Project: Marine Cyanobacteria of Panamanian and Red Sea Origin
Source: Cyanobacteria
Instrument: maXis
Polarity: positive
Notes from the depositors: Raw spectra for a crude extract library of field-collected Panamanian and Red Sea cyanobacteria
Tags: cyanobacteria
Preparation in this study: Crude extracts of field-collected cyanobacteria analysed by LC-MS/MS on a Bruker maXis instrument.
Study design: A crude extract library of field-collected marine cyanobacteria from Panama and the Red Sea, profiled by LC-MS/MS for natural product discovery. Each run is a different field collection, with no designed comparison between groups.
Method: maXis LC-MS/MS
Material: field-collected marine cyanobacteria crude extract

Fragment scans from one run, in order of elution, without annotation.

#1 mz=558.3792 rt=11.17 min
139.084:33
151.066:29
163.110:50
179.068:71
181.122:80
182.125:41
197.079:75
208.131:73
214.171:33
236.129:97
239.089:31
245.227:35
252.060:37
254.141:43
257.100:33
272.150:33
276.123:41
295.148:34
296.335:39
303.170:31
304.159:29
334.125:83
336.138:92
366.265:41
369.216:34
386.226:39
388.244:72
390.265:31
391.215:34
431.329:33
446.248:145
448.269:158
449.264:40
500.380:33
503.322:37
558.375:999

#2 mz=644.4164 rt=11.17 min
207.139:67
223.095:132
228.141:77
234.148:149
250.146:51
256.133:132
262.144:69
274.146:67
280.155:111
292.152:52
302.135:103
320.147:56
340.176:48
362.158:49
390.248:140
391.213:42
416.199:53
445.257:40
472.266:85
473.274:76
474.279:98
476.221:43
477.318:133
528.331:57
532.291:50
533.318:42
534.306:63
535.308:43
584.389:136
585.394:55
586.403:130
587.414:67
641.334:44
641.449:100
642.454:69
644.414:999

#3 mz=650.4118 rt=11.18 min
161.096:106
163.156:110
177.089:436
183.061:301
189.158:121
205.086:444
213.119:126
217.124:180
223.096:772
235.152:157
238.148:169
246.148:189
260.099:135
279.093:192
284.149:313
289.198:106
297.100:153
317.200:106
336.145:171
353.163:160
396.272:266
475.286:119
477.238:135
530.378:121
537.303:112
539.273:142
587.406:139
589.370:157
590.391:153
591.408:131
646.429:245
647.272:126
647.428:999
648.433:730
648.510:121
650.409:947

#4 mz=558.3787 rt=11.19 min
150.131:57
162.127:47
163.111:49
179.071:47
181.124:111
186.116:46
197.080:143
208.131:101
209.136:49
236.129:184
250.890:44
254.141:63
255.140:37
272.122:46
274.101:52
276.122:70
305.165:82
334.129:39
336.146:39
369.223:43
380.343:35
386.227:59
387.234:42
388.244:103
389.248:57
390.190:39
446.253:221
446.428:36
447.256:80
448.265:188
449.267:77
499.345:37
500.376:51
501.383:48
502.314:81
558.376:999

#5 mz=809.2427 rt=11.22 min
177.147:74
184.071:98
220.115:74
229.164:83
283.171:389
284.174:109
339.233:119
340.228:88
351.142:86
359.257:83
367.160:78
387.380:76
397.285:72
406.241:71
453.833:78
470.230:73
477.312:114
510.475:88
560.277:129
575.274:93
579.393:79
603.271:89
635.276:119
653.297:77
660.828:72
731.207:161
732.211:121
749.535:97
751.552:95
777.210:100
791.224:237
792.232:119
805.480:79
806.525:134
807.537:117
809.238:999

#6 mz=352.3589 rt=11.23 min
175.153:58
185.131:57
247.243:90
293.287:84
296.287:73
331.298:140
332.298:86
333.286:53
350.334:51
352.356:999

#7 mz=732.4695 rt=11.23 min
184.070:76
184.107:71
235.063:70
242.154:174
253.067:69
260.163:89
270.144:65
301.162:100
306.169:100
322.161:83
324.169:54
325.182:52
339.232:58
346.188:101
385.198:48
389.238:79
390.198:91
390.243:110
400.214:70
406.242:69
446.171:76
450.213:70
477.318:83
478.326:62
500.297:74
501.292:63
548.484:73
560.323:149
612.412:149
672.443:129
673.436:121
674.426:91
728.514:65
730.449:432
730.582:83
732.467:999

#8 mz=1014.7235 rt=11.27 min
197.080:10
227.178:14
236.130:13
252.120:11
254.136:21
388.248:11
448.266:12
477.318:144
478.318:50
479.335:22
498.359:20
500.373:29
501.371:11
502.370:12
558.377:174
559.380:57
559.574:10
560.280:15
560.392:999
561.393:268
562.398:82
563.357:73
564.355:29
565.368:24
566.365:12

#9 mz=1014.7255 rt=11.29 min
153.050:12
163.115:13
236.126:25
239.110:20
252.125:11
254.137:20
303.159:15
388.245:16
448.265:10
477.204:16
477.316:143
478.322:27
479.334:18
498.361:17
500.372:34
503.333:26
511.959:16
521.306:13
555.414:20
556.407:11
558.373:117
559.369:29
560.300:25
560.393:999
560.494:21
560.536:18
561.171:15
561.396:335
562.180:11
562.396:81
563.353:89
564.353:29
589.403:16
783.430:16
1012.766:11
1014.737:23

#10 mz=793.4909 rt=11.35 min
131.087:41
147.082:41
149.022:194
149.131:47
158.043:56
161.099:66
184.073:165
215.179:42
233.191:82
256.192:57
279.155:49
307.231:39
325.212:40
391.281:99
400.326:37
405.306:39
413.270:88
430.237:43
491.259:278
492.268:103
493.263:57
543.296:189
592.255:37
651.531:64
790.562:38
791.488:61
793.485:999

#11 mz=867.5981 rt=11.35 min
109.100:20
125.060:19
131.087:19
153.052:13
261.146:18
301.135:15
302.151:18
362.230:81
363.233:35
365.191:26
413.266:106
414.268:22
417.287:20
470.182:18
474.180:15
474.258:12
474.355:999
475.298:13
475.358:369
476.361:61
477.319:573
478.321:166
479.331:93
480.331:30
669.363:19
853.382:14
863.504:14
864.561:15
864.666:12
865.616:43

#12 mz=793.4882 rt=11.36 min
149.024:166
159.119:42
184.074:96
185.126:47
215.177:55
249.161:47
283.167:37
307.222:57
391.284:65
392.275:66
405.292:47
405.338:74
407.243:35
407.316:39
413.270:64
474.348:35
485.718:56
491.264:182
492.262:90
543.292:93
544.293:78
563.244:34
564.494:38
594.305:42
596.798:52
632.451:41
749.362:49
791.510:53
793.486:999
